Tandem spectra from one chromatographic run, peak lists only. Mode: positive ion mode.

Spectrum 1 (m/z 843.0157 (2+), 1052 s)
s, > 33 %: 104.992 186.995 268.998

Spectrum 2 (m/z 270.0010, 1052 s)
s, > 33 %: 104.992 105.996

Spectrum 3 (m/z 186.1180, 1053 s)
s, > 33 %: 186.118
w, ≤ 8 %: 50.047 134.040 138.960 169.801

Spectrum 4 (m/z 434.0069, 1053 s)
s, > 33 %: 104.992
m, 8–33 %: 105.996 186.995 187.999

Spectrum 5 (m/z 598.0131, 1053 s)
s, > 33 %: 104.992 186.995
m, 8–33 %: 105.996 187.999 268.998
w, ≤ 8 %: 270.001

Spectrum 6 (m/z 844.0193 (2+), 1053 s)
s, > 33 %: 104.992 186.995 268.998
m, 8–33 %: 187.999 270.001
w, ≤ 8 %: 105.996

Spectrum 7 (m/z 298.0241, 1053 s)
s, > 33 %: 134.019

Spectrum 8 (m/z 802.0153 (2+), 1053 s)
s, > 33 %: 186.995 268.998
w, ≤ 8 %: 433.004

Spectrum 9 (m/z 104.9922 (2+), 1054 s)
s, > 33 %: 53.096 54.232 57.378 59.379 60.519 65.122 70.901 72.883 117.880 119.448 124.709

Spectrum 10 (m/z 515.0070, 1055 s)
s, > 33 %: 104.992 186.995
w, ≤ 8 %: 268.998

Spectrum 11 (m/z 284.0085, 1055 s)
s, > 33 %: 120.003

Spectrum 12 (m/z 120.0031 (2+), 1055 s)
s, > 33 %: 62.982 120.003
m, 8–33 %: 56.050 74.060
w, ≤ 8 %: 63.678 70.318 76.034 79.433 86.704 86.982 94.521 108.286 124.604 126.908 127.965 135.048 139.296

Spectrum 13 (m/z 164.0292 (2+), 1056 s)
s, > 33 %: 62.982 120.003 164.029

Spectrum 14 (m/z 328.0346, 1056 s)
s, > 33 %: 120.003 164.029
w, ≤ 8 %: 62.982

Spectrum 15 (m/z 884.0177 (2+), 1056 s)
s, > 33 %: 186.995 268.998
m, 8–33 %: 433.004
w, ≤ 8 %: 351.001

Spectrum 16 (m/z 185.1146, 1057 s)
s, > 33 %: 185.115
w, ≤ 8 %: 53.994 62.954 66.022 104.051 134.155 148.014 182.851

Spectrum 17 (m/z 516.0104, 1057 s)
s, > 33 %: 104.992 186.995
m, 8–33 %: 105.996 187.999

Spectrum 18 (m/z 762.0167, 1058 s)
s, > 33 %: 104.992 186.995 268.998
m, 8–33 %: 187.999 270.001
w, ≤ 8 %: 105.996

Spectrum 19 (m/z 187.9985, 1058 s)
s, > 33 %: 104.992 105.996

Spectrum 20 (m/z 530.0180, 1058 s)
s, > 33 %: 120.003
w, ≤ 8 %: 104.992 202.006

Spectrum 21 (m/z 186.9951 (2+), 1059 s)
s, > 33 %: 104.992

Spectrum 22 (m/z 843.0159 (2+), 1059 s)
s, > 33 %: 104.992 186.995 268.998

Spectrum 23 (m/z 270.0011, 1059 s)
s, > 33 %: 104.992 105.996

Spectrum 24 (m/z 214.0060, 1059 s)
s, > 33 %: 214.006
w, ≤ 8 %: 62.982 159.996 195.996

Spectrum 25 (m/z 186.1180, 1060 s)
s, > 33 %: 186.118
w, ≤ 8 %: 100.907 117.933 118.908

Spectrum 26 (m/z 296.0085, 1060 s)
s, > 33 %: 214.006

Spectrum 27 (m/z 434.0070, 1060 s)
s, > 33 %: 104.992
m, 8–33 %: 105.996 186.995 187.999

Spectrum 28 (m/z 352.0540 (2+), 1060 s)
s, > 33 %: 104.992 120.003 205.986 223.012 301.040 307.033 335.028
m, 8–33 %: 105.996 174.014 189.025 213.024 225.024 227.040 239.040 261.045 273.045 278.006 289.022 289.040 300.056 334.044 352.054
w, ≤ 8 %: 173.030 186.995 187.999 257.050 259.012 277.022

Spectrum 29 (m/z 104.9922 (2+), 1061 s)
s, > 33 %: 55.696 55.875 56.034 60.081 61.084 63.283 66.231 67.600 71.000 71.758 75.270 77.935 87.421 88.680 89.400 98.271 101.273 102.327 111.921 112.346 116.994

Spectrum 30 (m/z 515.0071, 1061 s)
s, > 33 %: 104.992 186.995
w, ≤ 8 %: 268.998

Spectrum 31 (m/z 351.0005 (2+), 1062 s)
s, > 33 %: 104.992
m, 8–33 %: 186.995

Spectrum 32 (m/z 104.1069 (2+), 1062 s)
s, > 33 %: 104.107
m, 8–33 %: 60.081
w, ≤ 8 %: 58.065

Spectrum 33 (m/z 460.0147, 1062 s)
s, > 33 %: 214.006
m, 8–33 %: 296.009

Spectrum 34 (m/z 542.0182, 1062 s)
s, > 33 %: 214.006 296.009

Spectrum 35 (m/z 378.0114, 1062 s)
s, > 33 %: 214.006

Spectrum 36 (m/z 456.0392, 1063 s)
s, > 33 %: 374.036
m, 8–33 %: 340.048
w, ≤ 8 %: 350.030

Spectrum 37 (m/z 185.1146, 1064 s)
s, > 33 %: 185.115
w, ≤ 8 %: 56.001 102.012 147.854

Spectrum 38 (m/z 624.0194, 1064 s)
s, > 33 %: 214.006 296.009

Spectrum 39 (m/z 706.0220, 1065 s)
s, > 33 %: 214.006 296.009

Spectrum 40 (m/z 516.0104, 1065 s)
s, > 33 %: 104.992 186.995
m, 8–33 %: 105.996 187.999

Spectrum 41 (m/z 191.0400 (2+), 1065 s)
s, > 33 %: 191.040
m, 8–33 %: 173.030
w, ≤ 8 %: 62.982

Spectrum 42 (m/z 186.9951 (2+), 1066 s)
s, > 33 %: 104.992

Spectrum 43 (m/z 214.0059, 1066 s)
s, > 33 %: 214.006
w, ≤ 8 %: 62.982 159.996 195.996

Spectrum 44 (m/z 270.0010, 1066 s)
s, > 33 %: 104.992 105.996

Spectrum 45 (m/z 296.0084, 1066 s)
s, > 33 %: 214.006
w, ≤ 8 %: 104.107

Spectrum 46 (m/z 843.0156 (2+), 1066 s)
s, > 33 %: 104.992 186.995 268.998

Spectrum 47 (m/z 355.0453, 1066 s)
s, > 33 %: 191.040
w, ≤ 8 %: 173.030 213.022

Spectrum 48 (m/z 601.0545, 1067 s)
s, > 33 %: 191.040
m, 8–33 %: 213.022 231.032 295.025

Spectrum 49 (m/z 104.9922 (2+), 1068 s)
s, > 33 %: 60.081 61.084
m, 8–33 %: 91.621
w, ≤ 8 %: 59.069 69.204 111.623

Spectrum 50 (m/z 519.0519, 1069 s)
s, > 33 %: 191.040
m, 8–33 %: 213.022 231.033
w, ≤ 8 %: 295.025

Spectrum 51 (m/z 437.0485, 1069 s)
s, > 33 %: 191.040
m, 8–33 %: 213.022
w, ≤ 8 %: 231.033

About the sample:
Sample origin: Mus musculus
Instrument: Thermo Exactive Plus Orbitrap
Treatment: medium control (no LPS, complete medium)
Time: 9 h
Material: bone marrow-derived macrophages
Genotype: wild type
Method: HILIC, positive mode
Sample: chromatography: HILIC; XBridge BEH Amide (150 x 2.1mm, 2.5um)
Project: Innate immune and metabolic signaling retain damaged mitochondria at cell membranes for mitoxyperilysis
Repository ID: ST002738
